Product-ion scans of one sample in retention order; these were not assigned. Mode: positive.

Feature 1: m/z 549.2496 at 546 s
549.251 | 1000
252.173 | 197
433.202 | 183
521.252 | 176
405.207 | 125
547.356 | 74
503.250 | 74
421.231 | 73
522.260 | 71
546.371 | 67
461.194 | 64
391.195 | 62
420.228 | 62
493.258 | 59
419.213 | 57
434.203 | 52
181.088 | 49
196.108 | 46
250.164 | 46
531.250 | 41
406.213 | 39
476.218 | 38

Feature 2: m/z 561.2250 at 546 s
561.227 | 1000
397.067 | 236
265.083 | 226
319.132 | 172
493.165 | 159
251.063 | 128
559.315 | 124
559.413 | 123
303.100 | 113
307.137 | 111
293.105 | 108
321.145 | 106
266.083 | 105
229.086 | 100
291.096 | 97
414.165 | 88
494.155 | 88
305.122 | 85
449.216 | 85
240.076 | 83
244.061 | 77
165.091 | 75

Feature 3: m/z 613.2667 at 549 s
613.262 | 1000
571.251 | 661
572.255 | 393
610.282 | 325
611.294 | 189
425.199 | 149
610.428 | 147
484.261 | 130
107.085 | 121
512.251 | 119
467.172 | 117
247.123 | 116
611.463 | 110
181.129 | 108
302.101 | 106
283.124 | 105
273.058 | 103
378.213 | 103
527.277 | 103
483.221 | 99
331.133 | 97
527.214 | 97

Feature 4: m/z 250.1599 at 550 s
250.159 | 1000
234.128 | 748
220.111 | 460
235.136 | 418
221.118 | 106
180.082 | 99
205.091 | 97
208.119 | 76
206.092 | 76
196.112 | 68
168.081 | 64
207.099 | 62
191.075 | 60
236.141 | 57
204.083 | 55
195.106 | 54
192.079 | 53
194.095 | 48
218.104 | 46
181.085 | 41
193.105 | 41
232.116 | 41

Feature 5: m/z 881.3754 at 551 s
635.288 | 1000
607.255 | 882
575.267 | 799
608.261 | 408
881.377 | 376
636.294 | 372
576.265 | 319
547.235 | 229
637.302 | 111
313.141 | 109
474.207 | 104
603.262 | 100
487.218 | 97
621.271 | 91
501.352 | 90
548.233 | 86
488.213 | 85
529.225 | 83
519.240 | 79
577.280 | 79
609.264 | 77
553.226 | 76

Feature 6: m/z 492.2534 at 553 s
250.159 | 1000
251.162 | 175
234.127 | 164
235.135 | 132
220.113 | 102
196.112 | 62
252.169 | 55
181.087 | 45
236.140 | 36

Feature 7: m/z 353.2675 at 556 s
353.270 | 1000
117.073 | 150
331.303 | 138
189.128 | 128
319.272 | 112
81.072 | 107
275.088 | 99
194.080 | 97
327.190 | 97
249.184 | 91
123.114 | 87
326.131 | 83
257.124 | 81
351.250 | 81
215.033 | 79
325.101 | 79
189.054 | 77
258.126 | 75
308.256 | 75
285.024 | 73
182.048 | 71
297.075 | 71

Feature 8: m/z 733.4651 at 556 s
731.434 | 1000
403.188 | 372
731.333 | 179
453.211 | 120
404.199 | 83
519.300 | 65
335.123 | 59
334.120 | 58
353.272 | 47
454.214 | 42
557.438 | 36

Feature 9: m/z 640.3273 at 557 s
166.050 | 1000
640.326 | 885
396.255 | 869
203.070 | 826
397.258 | 379
175.039 | 258
121.029 | 187
167.053 | 130
150.057 | 117
204.074 | 111
187.040 | 111
163.149 | 103
328.188 | 93
234.114 | 78
596.401 | 68
637.297 | 58
107.088 | 57
161.133 | 50
433.201 | 41
579.299 | 40
398.260 | 37
95.051 | 35

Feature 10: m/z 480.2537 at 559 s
252.176 | 1000
196.112 | 348
480.252 | 312
424.188 | 279
253.179 | 220
250.160 | 133
181.089 | 121
425.195 | 61
180.082 | 52
184.112 | 51
168.080 | 47
182.098 | 44
197.119 | 44
368.127 | 43
234.130 | 43
478.235 | 42
251.065 | 40
254.180 | 39
251.166 | 37
195.104 | 36
316.209 | 35
183.103 | 34

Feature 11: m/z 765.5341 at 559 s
765.532 | 1000
259.103 | 47
633.336 | 45
149.060 | 42
762.593 | 41
203.073 | 37
559.232 | 37
476.237 | 35
592.260 | 34
312.148 | 33
482.179 | 33
279.149 | 33
547.240 | 32
546.829 | 31
349.178 | 31
548.823 | 30
647.256 | 29
688.290 | 29
209.127 | 29
412.441 | 29
336.400 | 27
251.092 | 27

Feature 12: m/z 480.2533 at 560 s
252.175 | 1000
196.111 | 307
424.190 | 257
480.253 | 219
253.181 | 173
181.088 | 167
251.069 | 99
197.117 | 89
182.095 | 70
425.200 | 59
184.111 | 57
183.100 | 51
318.215 | 49
180.082 | 44
250.165 | 37
86.096 | 37
478.338 | 36
194.093 | 33
195.103 | 30

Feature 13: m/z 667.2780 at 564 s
667.287 | 1000
651.323 | 509
579.225 | 433
625.302 | 330
580.272 | 314
652.325 | 234
636.294 | 207
626.306 | 201
597.298 | 190
517.225 | 178
551.234 | 163
535.232 | 141
565.244 | 135
507.239 | 129
621.227 | 121
523.256 | 101
561.283 | 99
475.218 | 97
414.139 | 95
229.083 | 92
479.242 | 92
522.244 | 89

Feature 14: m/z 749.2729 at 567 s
507.181 | 1000
749.273 | 931
265.084 | 707
508.182 | 284
266.086 | 88
747.326 | 66
509.185 | 58
125.069 | 33
560.276 | 32
507.127 | 32
568.481 | 31
313.138 | 30
747.470 | 30

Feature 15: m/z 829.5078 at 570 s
829.509 | 1000
519.297 | 98
551.298 | 63
335.262 | 33
333.206 | 30
213.054 | 28
827.489 | 25
159.121 | 23
577.243 | 22
187.073 | 20
743.444 | 20
520.292 | 18
369.295 | 17
126.098 | 17
741.452 | 17
826.495 | 17
133.098 | 16
315.105 | 16
552.287 | 15
573.513 | 15
610.468 | 15
184.119 | 15

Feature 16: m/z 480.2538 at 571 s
252.175 | 1000
424.194 | 485
251.069 | 254
196.112 | 238
480.253 | 226
253.178 | 162
425.204 | 145
184.110 | 129
269.076 | 125
318.228 | 119
181.090 | 107
182.097 | 106
213.057 | 102
353.314 | 98
236.141 | 88
241.090 | 88
417.340 | 86
197.114 | 83
180.078 | 79
329.150 | 79
183.101 | 76
252.145 | 72

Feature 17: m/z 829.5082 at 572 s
829.508 | 1000
427.224 | 168
519.289 | 117
551.279 | 100
607.256 | 37
213.058 | 30
743.438 | 30
520.300 | 30
428.235 | 28
261.216 | 25
476.217 | 21
333.208 | 20
553.289 | 18
593.252 | 18
149.060 | 17
149.132 | 16
338.093 | 16
243.084 | 15
266.155 | 15
301.091 | 14
744.437 | 13
131.086 | 13

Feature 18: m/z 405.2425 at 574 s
189.053 | 1000
405.242 | 868
243.101 | 675
255.103 | 552
131.049 | 446
203.074 | 439
403.321 | 363
163.150 | 312
190.060 | 276
107.084 | 265
403.226 | 265
257.120 | 250
147.120 | 246
295.138 | 242
161.134 | 240
309.148 | 234
269.121 | 214
256.104 | 208
281.116 | 208
311.159 | 198
201.058 | 195
149.131 | 193

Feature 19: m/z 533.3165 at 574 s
250.159 | 1000
251.164 | 181
235.134 | 164
220.112 | 74
234.130 | 62
533.321 | 56
236.140 | 40
181.088 | 37
194.096 | 34
445.263 | 33
530.257 | 33
260.141 | 32

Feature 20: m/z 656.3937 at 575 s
656.389 | 1000
306.146 | 528
373.235 | 336
653.331 | 336
181.089 | 304
196.113 | 284
374.237 | 274
302.175 | 260
214.121 | 250
653.292 | 210
284.161 | 160
242.115 | 154
654.337 | 153
517.220 | 148
654.277 | 135
266.156 | 126
397.086 | 126
212.110 | 124
197.118 | 117
182.094 | 104
608.266 | 104
226.121 | 98

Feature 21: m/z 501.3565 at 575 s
501.353 | 1000
219.063 | 238
499.342 | 74
457.363 | 68
458.370 | 49
145.102 | 46
389.214 | 44
499.381 | 42
483.348 | 41
207.063 | 40
148.995 | 39
175.153 | 38
366.112 | 38
378.188 | 37
499.283 | 37
229.081 | 36
237.158 | 36
448.772 | 36
321.247 | 34
423.360 | 34
424.250 | 34
460.224 | 34

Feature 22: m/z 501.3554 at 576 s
501.355 | 1000
219.062 | 206
429.442 | 159
499.341 | 159
499.249 | 131
499.375 | 130
213.060 | 117
259.093 | 112
324.126 | 112
95.086 | 110
135.124 | 92
181.086 | 91
83.086 | 89
123.044 | 81
457.364 | 81
230.947 | 78
416.329 | 76
453.176 | 75
155.131 | 70
205.159 | 70
360.759 | 70
370.149 | 70

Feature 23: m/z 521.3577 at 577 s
354.232 | 1000
354.734 | 341
355.236 | 103
196.112 | 48
205.115 | 35
182.117 | 31

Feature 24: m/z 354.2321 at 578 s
354.232 | 1000
205.116 | 133
110.974 | 108
196.111 | 107
81.070 | 52
187.108 | 51
109.102 | 48
97.102 | 39
305.180 | 34
331.191 | 34
193.087 | 32
339.112 | 28
345.218 | 27
342.212 | 25
121.071 | 24
334.673 | 24
178.105 | 24
243.111 | 23
128.964 | 23
213.010 | 23
221.084 | 22
223.137 | 22

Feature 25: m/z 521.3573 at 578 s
354.230 | 1000
354.734 | 834
355.240 | 159
265.084 | 88
363.228 | 83
374.747 | 78
196.108 | 77
135.117 | 72
281.087 | 60
205.120 | 60
354.165 | 48
354.185 | 46
187.158 | 45
477.345 | 45
159.129 | 42
269.228 | 40
354.961 | 40
352.230 | 39
356.221 | 39
445.239 | 39
169.096 | 37
489.727 | 37

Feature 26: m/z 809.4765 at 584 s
427.225 | 1000
405.243 | 848
189.055 | 670
403.189 | 558
255.102 | 490
428.227 | 358
406.247 | 291
269.119 | 221
404.189 | 150
163.149 | 149
243.101 | 136
203.070 | 131
281.118 | 76
149.133 | 72
131.049 | 68
190.060 | 65
121.100 | 62
403.323 | 62
335.260 | 51
199.037 | 49
161.131 | 47
107.086 | 46

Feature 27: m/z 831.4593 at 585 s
427.224 | 1000
829.505 | 518
428.229 | 250
519.291 | 80
429.231 | 57
551.288 | 34

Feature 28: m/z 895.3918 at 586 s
607.256 | 1000
608.258 | 358
547.233 | 155
609.265 | 98
893.380 | 87
591.259 | 62
621.263 | 58
650.259 | 54
474.207 | 50
593.268 | 47
213.054 | 46
548.237 | 46
671.248 | 45
473.239 | 42
673.274 | 42
672.255 | 40
501.224 | 36
175.105 | 34
505.229 | 33
589.235 | 33
575.246 | 33
607.193 | 32

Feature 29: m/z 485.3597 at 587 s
485.356 | 1000
483.312 | 192
159.044 | 190
189.056 | 188
483.341 | 182
482.365 | 145
161.134 | 116
483.180 | 112
229.080 | 110
163.147 | 108
81.031 | 104
193.081 | 95
467.355 | 91
211.074 | 89
185.079 | 87
281.107 | 87
301.253 | 85
115.038 | 83
162.914 | 81
190.064 | 81
255.138 | 79
140.071 | 77

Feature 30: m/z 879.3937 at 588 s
591.261 | 1000
531.235 | 708
879.392 | 516
559.234 | 371
592.268 | 362
833.359 | 238
593.277 | 228
459.218 | 191
515.242 | 170
560.237 | 149
532.243 | 146
485.234 | 140
213.052 | 120
834.345 | 120
486.244 | 110
513.232 | 109
428.231 | 98
835.361 | 88
500.212 | 86
594.269 | 80
533.251 | 76
548.273 | 75

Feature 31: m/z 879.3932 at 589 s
591.258 | 1000
879.394 | 622
531.238 | 471
592.262 | 308
559.236 | 305
427.225 | 273
485.236 | 224
560.241 | 172
833.361 | 170
486.235 | 133
515.237 | 125
486.207 | 114
593.268 | 110
532.248 | 98
459.215 | 90
457.235 | 87
500.224 | 86
491.244 | 82
458.242 | 81
487.210 | 78
519.231 | 76
428.238 | 71

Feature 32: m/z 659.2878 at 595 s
659.284 | 1000
500.168 | 394
228.135 | 231
657.282 | 142
656.311 | 141
611.257 | 138
587.231 | 105
251.071 | 101
331.210 | 96
262.106 | 78
403.196 | 76
163.150 | 69
424.255 | 63
217.090 | 61
415.220 | 60
413.360 | 59
256.096 | 58
257.256 | 57
432.116 | 56
313.200 | 55
359.160 | 53
294.068 | 52

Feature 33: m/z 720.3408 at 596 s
720.340 | 1000
661.326 | 901
662.324 | 345
560.265 | 191
646.306 | 180
517.249 | 137
561.271 | 129
545.235 | 113
633.332 | 97
663.340 | 90
633.280 | 76
594.882 | 74
634.306 | 74
647.306 | 73
632.312 | 63
562.267 | 62
474.197 | 57
532.279 | 57
518.253 | 53
516.236 | 51
432.175 | 48
546.255 | 48

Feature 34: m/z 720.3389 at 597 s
720.340 | 1000
661.325 | 987
662.330 | 430
545.242 | 235
560.263 | 214
663.332 | 136
646.306 | 128
517.245 | 127
561.268 | 98
633.334 | 89
475.200 | 83
474.191 | 70
532.268 | 67
546.248 | 67
489.213 | 62
460.184 | 60
446.194 | 59
647.297 | 57
634.321 | 49
254.122 | 47
618.273 | 47
432.180 | 47

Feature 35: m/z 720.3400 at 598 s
661.324 | 1000
720.341 | 752
662.331 | 432
560.266 | 133
646.298 | 119
561.266 | 117
517.242 | 111
545.247 | 108
633.326 | 78
663.335 | 74
532.271 | 72
632.332 | 65
563.268 | 64
475.204 | 58
660.313 | 54
546.242 | 47
502.226 | 40
590.271 | 38
634.328 | 38
530.220 | 34
717.498 | 34
664.337 | 33

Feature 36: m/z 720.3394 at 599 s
720.339 | 1000
661.325 | 894
662.327 | 440
646.303 | 188
560.262 | 135
517.246 | 108
663.338 | 86
545.246 | 84
633.330 | 75
532.268 | 72
647.309 | 68
546.248 | 66
563.276 | 62
518.249 | 61
403.287 | 57
633.294 | 57
446.198 | 56
632.309 | 55
490.216 | 53
561.268 | 49
460.180 | 40
489.214 | 39

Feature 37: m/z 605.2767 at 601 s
605.276 | 1000
533.256 | 139
487.250 | 96
531.239 | 63
488.256 | 50
474.238 | 50
459.221 | 47
534.259 | 47
532.237 | 46
459.250 | 38
473.232 | 34
444.230 | 29
445.235 | 28
515.246 | 26
345.243 | 22
445.210 | 21
535.260 | 19
431.226 | 18
475.247 | 17
503.213 | 16
349.143 | 15
429.206 | 15

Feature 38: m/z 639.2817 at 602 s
639.282 | 1000
566.253 | 468
567.254 | 237
465.227 | 223
637.302 | 196
493.226 | 138
196.113 | 105
423.214 | 99
266.157 | 96
437.234 | 88
421.238 | 73
466.236 | 72
436.190 | 52
451.214 | 49
181.089 | 44
284.165 | 43
492.214 | 42
568.258 | 39
494.220 | 37
438.237 | 36
265.083 | 33
531.243 | 33

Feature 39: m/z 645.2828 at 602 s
645.283 | 1000
265.083 | 669
576.209 | 206
519.406 | 180
577.224 | 110
520.409 | 93
366.111 | 88
334.124 | 84
266.091 | 82
590.255 | 78
642.293 | 72
559.208 | 62
462.242 | 60
560.201 | 60
534.166 | 59
521.144 | 52
147.120 | 48
578.231 | 48
474.207 | 46
403.289 | 45
642.774 | 43
547.179 | 41

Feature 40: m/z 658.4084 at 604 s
658.409 | 1000
655.280 | 490
306.147 | 423
196.113 | 390
181.088 | 373
375.249 | 370
495.241 | 353
656.279 | 312
436.222 | 135
609.236 | 120
581.241 | 109
224.108 | 108
417.298 | 104
180.084 | 92
449.239 | 90
421.198 | 83
307.151 | 79
376.253 | 70
523.243 | 66
524.241 | 63
403.283 | 63
461.233 | 63

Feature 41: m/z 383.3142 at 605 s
383.314 | 1000
313.144 | 103
381.202 | 35
257.083 | 28
314.146 | 23
381.305 | 20
215.076 | 17
163.073 | 15
312.275 | 12
132.091 | 12
215.031 | 12
207.064 | 11
211.077 | 11
362.226 | 11
319.156 | 11
227.066 | 10
185.159 | 10
191.106 | 10
310.268 | 10
137.061 | 9
177.051 | 9
227.140 | 9

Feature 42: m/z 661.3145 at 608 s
661.315 | 1000
419.219 | 829
351.156 | 294
420.222 | 198
537.221 | 94
265.082 | 88
352.159 | 83
425.371 | 81
659.458 | 72
659.284 | 56
659.420 | 50
228.139 | 49
419.129 | 39
533.225 | 37
417.195 | 37
421.224 | 36
658.438 | 36
489.169 | 35
487.112 | 33
446.654 | 33
590.194 | 33
489.106 | 32

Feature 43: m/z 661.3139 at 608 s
661.319 | 1000
419.216 | 350
351.158 | 339
537.230 | 338
659.289 | 258
489.161 | 255
420.227 | 249
659.402 | 141
376.258 | 139
352.163 | 122
139.107 | 114
499.155 | 106
658.268 | 106
541.232 | 105
283.120 | 92
375.241 | 89
491.152 | 89
658.391 | 87
221.120 | 81
223.099 | 76
538.237 | 76
589.188 | 76

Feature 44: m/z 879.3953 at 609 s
879.395 | 1000
559.271 | 986
619.292 | 828
620.301 | 404
560.274 | 314
531.232 | 188
473.232 | 187
635.281 | 186
532.244 | 185
474.234 | 125
485.240 | 115
833.367 | 110
607.286 | 107
587.271 | 100
459.248 | 94
637.307 | 92
539.243 | 86
486.231 | 85
513.224 | 82
458.246 | 81
862.383 | 75
877.541 | 75

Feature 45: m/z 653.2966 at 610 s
254.119 | 1000
653.300 | 753
255.120 | 598
105.034 | 347
651.322 | 305
566.289 | 304
537.225 | 278
181.087 | 182
196.113 | 177
266.158 | 177
567.299 | 162
375.255 | 151
306.142 | 143
609.345 | 127
551.256 | 126
523.229 | 123
302.182 | 121
494.270 | 119
531.244 | 119
493.255 | 112
256.130 | 104
419.236 | 104

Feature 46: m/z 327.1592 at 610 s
327.162 | 1000
255.064 | 187
297.112 | 154
239.069 | 147
271.099 | 136
285.112 | 131
211.074 | 88
259.094 | 81
241.047 | 77
284.298 | 74
253.085 | 68
298.118 | 44
183.077 | 43
203.031 | 42
227.071 | 42
213.053 | 35
325.159 | 33
241.085 | 32
231.064 | 29
237.089 | 29
212.080 | 28
260.107 | 27

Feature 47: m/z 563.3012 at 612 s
563.305 | 1000
405.207 | 171
447.214 | 171
561.141 | 161
229.087 | 143
477.251 | 143
535.300 | 135
561.418 | 133
224.078 | 125
503.246 | 125
405.251 | 109
433.195 | 101
352.141 | 99
432.191 | 99
281.077 | 95
425.172 | 95
448.228 | 95
560.271 | 91
445.211 | 89
559.222 | 85
185.133 | 83
335.104 | 83

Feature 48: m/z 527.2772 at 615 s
527.277 | 1000
425.208 | 130
525.357 | 75
189.055 | 42
365.142 | 35
356.752 | 30
393.220 | 28
525.297 | 28
161.132 | 27
358.248 | 26
426.212 | 25
147.115 | 24
525.274 | 24
356.244 | 22
462.276 | 18
525.226 | 16
163.146 | 15
360.804 | 15
374.759 | 15
403.113 | 15
415.243 | 15
473.774 | 15

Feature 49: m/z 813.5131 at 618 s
813.515 | 1000
519.295 | 125
535.287 | 103
184.072 | 70
536.288 | 25
635.293 | 21
250.160 | 20
575.272 | 20
811.491 | 18
109.102 | 15
520.297 | 15
243.081 | 14
137.055 | 14
809.524 | 13
811.390 | 13
537.291 | 12
129.059 | 12
651.461 | 12
185.129 | 12
571.272 | 11
423.190 | 11
371.171 | 10

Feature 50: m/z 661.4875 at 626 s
661.490 | 1000
658.290 | 143
371.215 | 96
658.375 | 83
229.086 | 80
650.261 | 68
642.495 | 65
197.085 | 64
537.831 | 59
659.452 | 58
313.151 | 57
419.282 | 57
659.344 | 57
574.328 | 56
318.186 | 54
537.365 | 54
301.700 | 53
229.135 | 52
459.278 | 52
337.269 | 51
498.155 | 51
444.134 | 49

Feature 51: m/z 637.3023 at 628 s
637.303 | 1000
635.285 | 783
575.266 | 368
608.262 | 255
474.199 | 158
576.269 | 149
609.271 | 128
549.249 | 124
475.217 | 109
577.269 | 105
460.219 | 104
447.220 | 99
181.086 | 90
411.108 | 85
446.212 | 84
607.286 | 83
431.184 | 79
535.234 | 72
461.193 | 66
445.198 | 66
212.134 | 64
490.237 | 63

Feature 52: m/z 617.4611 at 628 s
617.460 | 1000
249.144 | 83
81.069 | 80
614.268 | 78
123.116 | 73
615.277 | 65
615.338 | 62
435.197 | 61
534.247 | 61
215.177 | 58
614.340 | 55
503.351 | 52
615.374 | 50
592.825 | 49
251.068 | 48
254.119 | 46
391.352 | 46
614.417 | 46
102.073 | 43
213.162 | 43
225.164 | 43
197.110 | 42

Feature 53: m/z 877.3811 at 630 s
575.266 | 1000
877.378 | 855
649.304 | 714
591.255 | 533
650.309 | 421
603.260 | 388
576.268 | 343
213.056 | 311
531.235 | 256
487.211 | 222
549.250 | 174
592.265 | 174
559.235 | 169
651.312 | 167
604.264 | 146
476.221 | 140
475.220 | 119
532.245 | 107
503.242 | 104
831.342 | 98
577.272 | 94
446.218 | 91

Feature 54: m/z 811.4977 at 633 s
811.496 | 1000
533.274 | 202
184.075 | 100
808.536 | 99
519.293 | 96
520.309 | 64
534.271 | 60
315.197 | 53
807.522 | 48
243.086 | 44
119.083 | 40
250.159 | 39
217.122 | 38
649.429 | 38
469.263 | 36
729.480 | 36
95.090 | 35
251.115 | 32
462.177 | 30
475.182 | 30
514.401 | 30
116.073 | 29

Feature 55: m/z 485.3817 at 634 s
485.378 | 1000
482.368 | 205
131.048 | 72
483.384 | 65
483.258 | 59
483.346 | 48
229.077 | 42
259.094 | 42
149.133 | 37
447.254 | 33
245.213 | 31
201.159 | 28
384.224 | 27
434.835 | 25
441.374 | 25
189.054 | 23
443.378 | 23
123.041 | 23
229.145 | 23
193.082 | 22
123.072 | 22
155.070 | 22

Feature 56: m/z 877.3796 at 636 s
213.055 | 1000
877.380 | 928
575.264 | 639
649.299 | 531
650.308 | 405
635.281 | 255
576.271 | 238
475.214 | 234
185.060 | 147
487.208 | 130
651.305 | 125
603.247 | 124
490.230 | 120
184.079 | 111
577.281 | 107
530.237 | 102
249.141 | 94
830.341 | 91
517.208 | 90
461.193 | 85
488.212 | 85
314.955 | 84

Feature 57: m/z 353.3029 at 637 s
353.305 | 1000
331.309 | 100
181.087 | 59
351.165 | 41
299.161 | 35
351.232 | 34
285.053 | 33
313.290 | 30
305.132 | 30
308.811 | 30
109.100 | 29
317.232 | 29
259.060 | 26
193.086 | 25
227.146 | 25
341.240 | 25
197.980 | 25
295.267 | 25
332.184 | 25
178.931 | 24
187.147 | 23
99.060 | 23

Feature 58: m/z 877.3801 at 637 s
635.286 | 1000
877.379 | 873
636.293 | 357
213.057 | 354
184.071 | 266
649.299 | 235
508.251 | 221
650.311 | 221
575.255 | 212
603.260 | 161
576.276 | 144
475.213 | 141
487.209 | 135
214.058 | 128
203.072 | 125
185.058 | 122
637.295 | 121
459.225 | 113
875.373 | 110
548.272 | 100
266.154 | 99
533.268 | 96

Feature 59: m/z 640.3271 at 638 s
396.254 | 1000
640.327 | 806
166.050 | 606
203.070 | 402
397.258 | 243
266.155 | 159
121.028 | 116
175.038 | 106
150.056 | 100
196.113 | 88
284.167 | 73
328.195 | 65
187.039 | 42
637.299 | 41
398.259 | 36
234.111 | 36
167.053 | 32
181.089 | 32
204.074 | 31
238.162 | 31

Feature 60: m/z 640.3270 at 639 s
166.049 | 1000
396.253 | 998
640.329 | 694
203.070 | 615
397.256 | 282
121.029 | 167
175.039 | 164
150.053 | 137
234.114 | 95
167.052 | 79
328.193 | 72
163.150 | 61
187.038 | 61
398.257 | 56
161.133 | 49
245.080 | 44
266.155 | 42
81.069 | 34
206.156 | 34
637.302 | 32
495.237 | 32
329.201 | 31

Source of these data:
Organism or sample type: Citrus sinensis
Acquired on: maXis 4G
Preparation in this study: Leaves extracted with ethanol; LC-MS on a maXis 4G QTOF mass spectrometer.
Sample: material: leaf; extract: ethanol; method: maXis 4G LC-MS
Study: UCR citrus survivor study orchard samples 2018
